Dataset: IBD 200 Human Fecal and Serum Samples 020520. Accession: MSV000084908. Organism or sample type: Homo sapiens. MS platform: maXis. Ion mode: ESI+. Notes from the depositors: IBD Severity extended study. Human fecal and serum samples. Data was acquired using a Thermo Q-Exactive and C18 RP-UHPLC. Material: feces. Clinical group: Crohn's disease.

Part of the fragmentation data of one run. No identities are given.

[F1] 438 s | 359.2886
67.054:20 69.069:14 79.054:14 81.069:100 83.083:11 85.066:11 91.053:16 93.068:59 95.084:87 105.069:19 107.084:81 108.088:13 109.100:76 119.085:16 121.099:86 123.114:15 133.098:32 135.115:85 136.119:14 147.115:22 149.131:58 161.130:17 163.145:13 177.128:14 177.163:14 187.147:12 189.163:12 195.139:23

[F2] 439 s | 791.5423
415.250:26 416.253:7 433.264:49 434.270:8 451.272:100 452.274:22 453.276:5 469.281:3 789.403:4 791.550:77

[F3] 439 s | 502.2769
397.240:28 398.249:7 415.252:61 416.255:18 433.261:77 434.263:23 451.273:100 452.274:18 453.274:6

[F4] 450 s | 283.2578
67.054:32 69.069:100 71.086:16 73.065:12 79.054:58 80.057:14 81.068:89 82.072:15 83.048:18 83.084:74 85.100:10 91.053:34 93.068:94 95.085:62 97.063:59 97.100:51 105.044:9 105.068:31 107.083:80 109.100:24 111.078:34 111.115:14 121.100:48 123.113:15 125.093:11 135.115:47 149.130:31 153.126:23

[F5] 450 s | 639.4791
321.207:11 339.219:55 340.222:13 341.222:3 357.230:100 358.234:17 375.241:41 376.247:7 639.487:26

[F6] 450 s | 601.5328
71.085:11 85.099:9 111.078:10 111.115:9 121.099:15 125.095:9 125.131:8 135.114:15 137.130:8 139.109:17 149.130:26 153.125:20 163.148:23 167.143:16 171.134:11 177.162:17 181.155:18 191.180:17 199.167:12 209.189:11 213.181:11 227.199:13 247.239:53 248.242:16 265.251:100 266.253:14 283.261:97 284.266:19

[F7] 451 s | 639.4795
321.211:10 339.218:72 340.222:13 357.230:100 358.232:14 375.240:43 376.246:9 639.484:33

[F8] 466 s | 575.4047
390.848:4 575.413:100

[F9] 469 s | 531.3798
262.917:100

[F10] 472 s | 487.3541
80.945:3 90.975:5 319.201:3 397.271:23 398.278:7 485.323:14 487.360:100

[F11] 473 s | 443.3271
119.083:69 161.128:56 175.149:48 185.131:33 195.136:44 247.172:36 357.275:100

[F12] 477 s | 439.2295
130.998:7 243.059:5 319.194:44 320.198:6 337.202:100 338.206:15 355.214:10 356.211:7

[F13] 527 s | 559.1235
90.974:100 299.062:77

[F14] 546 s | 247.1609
66.041:5 83.059:15 107.061:7 124.085:100 125.087:5 148.086:19 165.110:10 176.853:6

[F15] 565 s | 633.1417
184.883:4 223.064:3 285.814:4 343.009:3 357.063:4 372.102:3 631.461:3 633.150:100

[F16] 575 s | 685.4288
64.976:7 165.047:6 179.103:5 284.809:5 352.826:6 361.793:5 685.436:100

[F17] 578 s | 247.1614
83.060:13 107.058:11 124.085:100 125.087:11 148.084:26 148.118:4 165.112:10

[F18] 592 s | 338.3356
67.054:20 69.069:100 71.085:19 79.053:42 81.069:59 83.047:13 83.084:98 85.101:13 86.058:28 93.069:62 95.084:75 97.063:46 97.099:86 100.074:66 107.084:45 109.099:37 111.079:34 111.115:22 114.088:28 121.099:51 123.115:17 125.093:27 128.106:15 135.115:46 139.110:16 149.130:35 163.146:20 338.338:16

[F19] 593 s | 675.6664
83.083:4 97.099:9 109.100:7 111.115:5 123.116:6 139.145:4 149.130:4 163.144:4 170.157:4 181.159:4 205.194:5 240.231:4 254.245:4 303.305:13 321.312:22 322.316:8 338.340:100 339.343:20 340.346:5 607.389:3

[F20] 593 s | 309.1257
80.946:100 97.099:43 102.089:54 137.055:32 163.149:30 181.082:32 237.112:35 273.149:42 307.153:68

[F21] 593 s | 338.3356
67.053:18 69.069:73 71.084:24 79.053:26 81.069:54 83.048:12 83.084:100 85.100:18 86.059:23 86.095:12 93.068:54 95.084:57 97.063:55 97.099:69 100.074:45 107.084:51 109.099:25 111.079:39 111.114:17 114.089:33 121.099:46 125.094:21 128.105:17 135.115:39 139.110:15 149.130:26 163.145:18 296.329:12

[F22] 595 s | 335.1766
67.053:21 69.069:83 71.083:12 79.053:31 81.069:45 83.084:100 86.059:24 86.096:15 91.053:17 93.069:81 95.084:71 97.064:46 97.099:93 100.074:42 100.110:21 102.089:15 107.085:39 109.098:30 111.079:51 111.116:21 114.090:44 121.099:30 123.115:22 125.094:27 128.104:16 135.115:43 296.331:16 321.318:11

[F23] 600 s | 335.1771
69.069:31 81.069:35 83.084:82 85.100:23 93.069:40 95.084:68 97.063:31 97.099:100 100.074:44 107.083:33 109.099:38 111.079:38 111.116:43 114.090:64 121.100:51 123.115:20 125.095:41 128.106:31 135.114:54 139.110:46 149.131:55 153.126:21 163.147:29 170.153:18 177.161:20 191.176:25 303.304:44 321.312:60

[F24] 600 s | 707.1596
149.048:2 190.896:2 249.107:2 298.079:2 355.067:2 356.068:4 357.066:2 663.463:3 707.168:100

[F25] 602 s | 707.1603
64.977:1 82.944:1 165.116:1 167.053:1 223.057:1 282.043:1 284.808:2 285.002:1 343.774:1 355.066:4 356.067:2 357.068:3 360.019:2 361.031:1 369.198:1 431.090:2 707.168:100

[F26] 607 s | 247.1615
66.029:4 83.060:8 92.947:3 107.058:13 124.085:100 125.094:3 148.084:21 165.108:3

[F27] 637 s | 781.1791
80.949:5 169.060:4 297.091:4 299.055:5 355.061:10 356.063:6 357.063:16 373.100:6 415.186:4 429.082:4 541.674:6 781.188:100

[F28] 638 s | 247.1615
66.033:4 76.933:4 80.949:6 83.059:6 107.059:15 124.085:100 125.087:7 148.085:21 165.115:5 222.875:3

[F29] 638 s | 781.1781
107.964:2 122.098:2 147.063:3 223.060:4 224.061:3 225.061:6 286.010:2 299.066:7 300.070:4 342.021:3 355.066:13 356.069:11 357.067:7 359.022:3 360.033:4 371.097:4 372.113:3 373.095:2 374.087:3 429.091:4 431.088:3 781.188:100

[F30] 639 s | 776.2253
167.052:8 216.928:11 223.061:20 224.061:9 225.037:8 266.996:8 268.001:7 281.054:13 287.008:8 297.074:8 299.059:41 300.063:16 329.171:8 341.018:15 342.019:10 355.066:100 356.067:24 357.068:9 359.023:27 361.029:17 371.099:71 372.102:18 429.087:35 430.089:13 431.082:11 445.130:12 447.115:7 503.100:7

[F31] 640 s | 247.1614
66.033:9 83.059:7 107.058:13 124.085:100 125.086:6 125.111:3 148.084:15 149.086:6 165.109:7

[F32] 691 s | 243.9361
74.935:8 76.932:5 83.059:19 107.060:7 124.083:100 133.974:7 143.967:6 145.963:9 148.087:13

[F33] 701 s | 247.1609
66.034:5 83.059:11 107.059:12 124.085:100 125.088:7 148.085:13 165.111:5

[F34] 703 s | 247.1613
83.060:11 107.058:10 124.085:100 125.089:8 148.084:12 165.111:4

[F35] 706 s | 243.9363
83.057:6 107.059:16 115.958:5 124.085:100 133.973:7 148.083:14

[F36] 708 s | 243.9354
74.938:6 83.059:13 115.960:10 124.085:100 126.964:6 133.972:16 143.970:7 148.085:17 165.112:8

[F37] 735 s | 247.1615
66.033:7 83.059:6 107.059:13 124.085:100 125.088:4 148.084:18 165.110:3

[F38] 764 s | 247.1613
83.059:9 107.058:11 124.085:100 125.088:7 148.085:18 165.111:5

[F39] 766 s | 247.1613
66.034:3 83.059:10 107.058:12 124.085:100 125.088:8 148.083:12 165.111:4

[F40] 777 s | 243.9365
83.059:11 107.059:13 107.965:5 124.085:100 133.972:5 148.084:17

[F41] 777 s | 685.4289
90.974:11 132.985:4 147.001:3 158.963:4 175.035:4 200.949:8 216.923:17 226.950:18 243.937:7 354.891:6 685.438:100

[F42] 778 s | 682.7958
82.944:18 216.923:29 218.918:23 226.953:100 315.199:19 342.861:17 419.180:17 495.265:19

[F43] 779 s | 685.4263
80.945:24 90.976:73 158.960:22 177.087:26 200.954:34 216.920:100 218.918:66 226.948:71 252.874:22 286.909:22 298.983:22 325.160:28 349.145:24 451.253:22

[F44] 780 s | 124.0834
77.037:51 78.038:8 79.052:49 80.055:11 92.047:8 94.061:7 95.048:14 105.041:13 106.064:100 107.071:41 120.078:41 120.841:5 121.086:34 121.113:7 122.094:38

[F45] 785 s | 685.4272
80.948:2 90.973:2 103.011:1 158.962:4 200.952:2 216.921:10 218.921:3 226.948:13 243.937:1 253.152:1 326.896:1 342.870:2 683.456:1 685.436:100

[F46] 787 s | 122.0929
65.038:3 66.045:6 67.042:3 77.038:38 78.033:8 79.053:53 80.053:6 81.069:3 91.052:5 92.048:7 94.063:11 95.047:26 96.042:4 105.044:25 105.070:3 106.064:100 107.071:41 120.078:52 122.094:59

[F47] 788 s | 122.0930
77.038:42 78.038:5 79.053:38 80.047:8 92.048:9 95.048:14 105.043:20 106.063:100 107.071:40 108.076:4 120.079:34 122.094:37

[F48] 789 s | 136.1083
64.927:9 77.037:13 79.053:16 91.052:9 94.057:6 96.083:5 104.049:6 105.054:7 106.044:7 106.063:32 120.078:62 121.087:100 122.096:6 134.096:7 136.112:8

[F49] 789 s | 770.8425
90.976:6 158.962:13 200.950:3 226.949:100 294.937:7 336.920:3 362.925:42 363.925:7 430.912:28 431.920:5 498.899:4

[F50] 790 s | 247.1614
66.033:6 83.059:9 107.059:11 124.085:100 125.088:6 148.085:15 165.111:4

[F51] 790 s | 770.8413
90.976:3 158.961:8 226.949:100 227.952:4 294.937:12 362.925:44 430.914:36 498.904:5

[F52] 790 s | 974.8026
158.962:16 200.949:5 226.949:100 294.936:11 352.917:7 362.923:37 430.913:91 432.911:6 472.901:6 498.899:37 566.887:53 567.890:8 634.871:18 640.844:4 702.865:19 770.818:6 770.865:8 775.800:5

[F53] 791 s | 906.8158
90.975:10 124.085:15 158.961:14 200.947:8 216.917:8 226.949:100 227.959:7 247.163:49 248.161:6 306.886:4 362.924:67 363.925:4 364.937:8 416.868:5 430.913:75 432.914:5 498.900:53 499.901:5 566.898:19 634.887:11 702.857:13
